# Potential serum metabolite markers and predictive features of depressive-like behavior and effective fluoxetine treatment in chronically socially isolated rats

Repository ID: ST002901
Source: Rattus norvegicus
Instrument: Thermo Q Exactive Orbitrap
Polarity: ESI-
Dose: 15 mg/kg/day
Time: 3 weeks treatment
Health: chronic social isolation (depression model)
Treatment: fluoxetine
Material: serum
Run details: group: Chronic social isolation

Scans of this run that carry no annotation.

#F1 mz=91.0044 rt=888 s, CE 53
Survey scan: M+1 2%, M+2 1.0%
50.1022 (int. 100)
52.7491 (int. 95)

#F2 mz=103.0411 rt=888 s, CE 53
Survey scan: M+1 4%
57.0345 (int. 35)
59.0138 (int. 100)
73.0297 (int. 56)
74.9941 (int. 25)
103.0413 (int. 63)

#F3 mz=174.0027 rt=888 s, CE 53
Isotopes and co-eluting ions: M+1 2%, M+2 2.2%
61.9883 (int. 100)
71.9387 (int. 4)
89.0251 (int. 5)
92.0083 (int. 4)
137.9092 (int. 4)

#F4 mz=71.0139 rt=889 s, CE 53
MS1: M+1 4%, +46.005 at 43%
53.8184 (int. 42)
71.0140 (int. 100)

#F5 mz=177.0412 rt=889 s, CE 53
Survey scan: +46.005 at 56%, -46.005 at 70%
66.1516 (int. 72)
69.4430 (int. 70)
69.4834 (int. 82)
97.3295 (int. 93)
109.2817 (int. 100)

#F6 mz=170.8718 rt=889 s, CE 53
63.9623 (int. 86)
84.8667 (int. 100)
102.0465 (int. 88)
106.0571 (int. 95)

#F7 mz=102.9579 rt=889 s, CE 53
57.0344 (int. 26)
59.0136 (int. 100)
73.0295 (int. 39)
74.9939 (int. 37)

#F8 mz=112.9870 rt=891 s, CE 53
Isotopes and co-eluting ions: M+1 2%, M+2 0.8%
54.0397 (int. 9)
68.9958 (int. 100)
77.0415 (int. 10)
80.9425 (int. 10)
88.0834 (int. 10)
93.1104 (int. 10)

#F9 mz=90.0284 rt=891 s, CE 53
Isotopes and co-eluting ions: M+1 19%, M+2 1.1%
50.6706 (int. 4)
63.3429 (int. 4)
69.6819 (int. 4)
80.6327 (int. 5)
90.0286 (int. 100)

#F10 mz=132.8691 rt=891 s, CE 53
57.6517 (int. 10)
69.4180 (int. 11)
74.8023 (int. 11)
76.3804 (int. 11)
109.2256 (int. 13)
132.8692 (int. 100)

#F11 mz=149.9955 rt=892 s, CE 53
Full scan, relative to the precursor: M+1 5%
127.5591 (int. 81)
149.9956 (int. 100)

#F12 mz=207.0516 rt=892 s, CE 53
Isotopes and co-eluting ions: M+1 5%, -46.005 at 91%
50.8379 (int. 64)
52.2039 (int. 74)
55.0145 (int. 75)
63.5548 (int. 77)
87.0646 (int. 100)
107.8872 (int. 81)
110.6349 (int. 73)
148.5984 (int. 81)
187.3099 (int. 90)

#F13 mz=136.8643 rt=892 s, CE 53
60.5748 (int. 28)
70.7193 (int. 33)
83.7322 (int. 34)
84.1698 (int. 37)
87.6465 (int. 33)
90.4064 (int. 34)
93.0356 (int. 83)
93.6601 (int. 31)
131.6200 (int. 37)
136.8641 (int. 100)

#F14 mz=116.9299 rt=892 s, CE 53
66.6860 (int. 28)
73.0299 (int. 29)
99.9269 (int. 100)
116.9301 (int. 67)

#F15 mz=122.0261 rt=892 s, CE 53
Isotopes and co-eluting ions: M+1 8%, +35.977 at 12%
53.0262 (int. 42)
57.9442 (int. 42)
62.0446 (int. 46)
78.8988 (int. 51)
94.0310 (int. 68)
122.0262 (int. 100)

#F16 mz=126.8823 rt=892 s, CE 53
66.9067 (int. 22)
73.9432 (int. 28)
73.9563 (int. 31)
82.9467 (int. 100)

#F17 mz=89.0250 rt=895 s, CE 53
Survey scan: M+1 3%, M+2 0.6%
71.0139 (int. 2)
87.0094 (int. 2)
89.0251 (int. 100)

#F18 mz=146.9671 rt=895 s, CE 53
50.9102 (int. 4)
57.9233 (int. 4)
61.9883 (int. 100)
82.0630 (int. 6)
87.9260 (int. 7)
89.0250 (int. 6)
91.9754 (int. 5)
102.9503 (int. 8)
143.0011 (int. 4)

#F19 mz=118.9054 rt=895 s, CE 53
52.1197 (int. 70)
61.2163 (int. 74)
78.6425 (int. 78)
88.9887 (int. 80)
91.9763 (int. 100)

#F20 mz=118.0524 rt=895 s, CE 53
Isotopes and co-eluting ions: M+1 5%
56.4594 (int. 40)
61.3131 (int. 42)
65.8658 (int. 39)
74.0251 (int. 100)

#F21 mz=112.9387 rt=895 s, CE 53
52.6862 (int. 8)
58.4907 (int. 9)
61.7561 (int. 7)
62.1222 (int. 8)
66.3030 (int. 7)
68.9958 (int. 100)
69.6159 (int. 7)
79.9576 (int. 23)
90.6410 (int. 9)
95.2147 (int. 8)
112.9387 (int. 37)

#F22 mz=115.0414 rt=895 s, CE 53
53.3687 (int. 100)
68.2549 (int. 77)
84.8211 (int. 89)

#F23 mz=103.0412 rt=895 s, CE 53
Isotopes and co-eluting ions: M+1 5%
51.6834 (int. 62)
65.7402 (int. 66)
68.0218 (int. 92)
68.1263 (int. 82)
74.5340 (int. 79)
82.3547 (int. 100)
94.2761 (int. 77)
98.3431 (int. 81)

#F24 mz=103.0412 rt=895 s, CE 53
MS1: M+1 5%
52.8571 (int. 58)
54.2764 (int. 63)
56.3645 (int. 56)
69.1921 (int. 63)
69.7610 (int. 60)
70.4391 (int. 58)
73.3356 (int. 64)
74.0250 (int. 100)
74.9948 (int. 62)
75.8283 (int. 61)
90.7272 (int. 64)
97.9034 (int. 75)

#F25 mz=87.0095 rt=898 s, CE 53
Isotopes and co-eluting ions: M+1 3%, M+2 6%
58.9059 (int. 18)
59.9210 (int. 17)
72.9040 (int. 22)
87.0093 (int. 100)

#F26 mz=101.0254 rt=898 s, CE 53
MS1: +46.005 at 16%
59.7441 (int. 44)
62.3540 (int. 51)
66.2983 (int. 47)
85.6072 (int. 47)
89.2065 (int. 46)
101.0254 (int. 100)

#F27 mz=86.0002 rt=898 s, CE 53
86.0000 (int. 100)

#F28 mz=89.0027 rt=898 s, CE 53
71.0140 (int. 100)
87.0094 (int. 89)

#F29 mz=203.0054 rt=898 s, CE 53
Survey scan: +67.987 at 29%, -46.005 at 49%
50.9209 (int. 28)
129.0059 (int. 100)
132.1289 (int. 36)
161.1764 (int. 39)
193.7771 (int. 43)

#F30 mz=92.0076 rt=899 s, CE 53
51.0352 (int. 74)
70.5341 (int. 100)
80.0514 (int. 80)

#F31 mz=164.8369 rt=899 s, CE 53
58.7186 (int. 88)
59.0974 (int. 79)
60.9058 (int. 91)
61.0892 (int. 86)
73.6879 (int. 89)
83.7722 (int. 94)
86.3560 (int. 91)
93.0425 (int. 92)
97.4777 (int. 100)
119.2803 (int. 94)

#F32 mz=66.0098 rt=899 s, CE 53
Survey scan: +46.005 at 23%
60.5533 (int. 6)
66.0098 (int. 100)

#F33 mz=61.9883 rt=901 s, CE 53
61.9883 (int. 100)

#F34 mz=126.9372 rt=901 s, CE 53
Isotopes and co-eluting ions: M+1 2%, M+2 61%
50.7388 (int. 29)
52.4346 (int. 32)
59.0147 (int. 30)
61.8312 (int. 29)
82.9465 (int. 100)

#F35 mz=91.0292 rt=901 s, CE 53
52.1385 (int. 17)
53.7301 (int. 18)
55.5154 (int. 18)
57.3443 (int. 19)
66.4955 (int. 19)
78.8265 (int. 21)
79.7191 (int. 24)
91.0296 (int. 100)

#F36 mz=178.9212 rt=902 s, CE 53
51.2280 (int. 64)
79.3315 (int. 95)
93.5640 (int. 82)
107.4974 (int. 100)
111.9806 (int. 86)
120.7559 (int. 100)
146.1884 (int. 89)

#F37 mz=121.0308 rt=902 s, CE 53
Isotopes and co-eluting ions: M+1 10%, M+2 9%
50.0110 (int. 14)
60.3857 (int. 14)
65.7853 (int. 15)
85.0685 (int. 19)
121.0311 (int. 100)

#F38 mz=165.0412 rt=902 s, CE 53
73.0429 (int. 90)
75.5845 (int. 100)
77.5357 (int. 95)
87.2303 (int. 97)
96.5288 (int. 91)

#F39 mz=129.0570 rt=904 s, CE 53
54.9435 (int. 38)
84.9439 (int. 100)
102.0238 (int. 56)
129.0576 (int. 67)

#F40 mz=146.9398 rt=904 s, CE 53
52.8969 (int. 3)
61.9882 (int. 100)
89.0251 (int. 9)
102.9501 (int. 6)

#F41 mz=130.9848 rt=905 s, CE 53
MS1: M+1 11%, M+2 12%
74.9942 (int. 70)
85.0667 (int. 53)
102.9899 (int. 100)

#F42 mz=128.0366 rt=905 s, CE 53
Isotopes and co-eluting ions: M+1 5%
59.5864 (int. 70)
60.1017 (int. 70)
65.8300 (int. 100)
70.2732 (int. 73)
71.8014 (int. 74)
83.9809 (int. 76)
128.0373 (int. 100)

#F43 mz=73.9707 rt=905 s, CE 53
51.0431 (int. 75)
53.7242 (int. 100)
66.7585 (int. 81)

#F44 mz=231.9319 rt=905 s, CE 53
72.4293 (int. 85)
90.3569 (int. 66)
120.4201 (int. 85)
134.2013 (int. 89)
137.2837 (int. 100)
155.0880 (int. 77)
173.0941 (int. 73)
224.4908 (int. 69)

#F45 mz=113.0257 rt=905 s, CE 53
50.0121 (int. 11)
68.9958 (int. 100)
79.9577 (int. 46)

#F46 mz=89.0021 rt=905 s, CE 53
71.0140 (int. 100)
87.0094 (int. 77)

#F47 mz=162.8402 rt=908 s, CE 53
54.5911 (int. 24)
55.8338 (int. 25)
59.6192 (int. 25)
61.1028 (int. 21)
67.7053 (int. 25)
85.8594 (int. 27)
112.9889 (int. 27)
125.5649 (int. 25)
145.7401 (int. 30)
146.0548 (int. 24)
162.8405 (int. 100)

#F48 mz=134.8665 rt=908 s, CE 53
68.0469 (int. 10)
75.0090 (int. 18)
75.0331 (int. 10)
75.9684 (int. 11)
134.8665 (int. 100)

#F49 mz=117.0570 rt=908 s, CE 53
62.9733 (int. 46)
71.0503 (int. 51)
99.9267 (int. 100)
110.0471 (int. 53)

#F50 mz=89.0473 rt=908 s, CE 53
71.0140 (int. 100)
87.0094 (int. 73)

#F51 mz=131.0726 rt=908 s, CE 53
74.9940 (int. 55)
85.0665 (int. 33)
85.9381 (int. 17)
102.9898 (int. 100)
131.0718 (int. 23)

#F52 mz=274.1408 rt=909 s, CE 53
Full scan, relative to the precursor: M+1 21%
76.0618 (int. 49)
91.9754 (int. 100)
147.8419 (int. 52)
193.8619 (int. 55)

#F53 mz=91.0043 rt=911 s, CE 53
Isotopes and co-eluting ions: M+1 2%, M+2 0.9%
63.7142 (int. 92)
71.8388 (int. 94)
74.1706 (int. 100)
89.1896 (int. 96)

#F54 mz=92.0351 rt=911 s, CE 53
52.0124 (int. 4)
54.3727 (int. 5)
69.8295 (int. 5)
71.5434 (int. 5)
82.4517 (int. 6)
92.0352 (int. 100)

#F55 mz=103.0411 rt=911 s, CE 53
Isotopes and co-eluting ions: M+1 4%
57.0344 (int. 32)
59.0137 (int. 100)
73.0297 (int. 59)
74.9942 (int. 36)
103.0413 (int. 67)

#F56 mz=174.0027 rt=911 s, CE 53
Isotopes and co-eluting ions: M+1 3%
61.9883 (int. 100)
62.1637 (int. 5)
71.7522 (int. 4)
80.6442 (int. 4)
141.5940 (int. 5)
170.8145 (int. 4)

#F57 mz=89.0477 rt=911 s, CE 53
71.0140 (int. 100)
72.9934 (int. 22)
87.0093 (int. 57)

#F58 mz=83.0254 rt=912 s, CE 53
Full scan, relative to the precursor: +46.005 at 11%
78.0133 (int. 56)
78.6517 (int. 58)
78.8127 (int. 52)
83.0254 (int. 100)

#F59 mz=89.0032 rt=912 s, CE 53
71.0140 (int. 100)
87.0094 (int. 73)

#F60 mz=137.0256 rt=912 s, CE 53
73.0500 (int. 18)
93.0353 (int. 100)
124.8923 (int. 19)
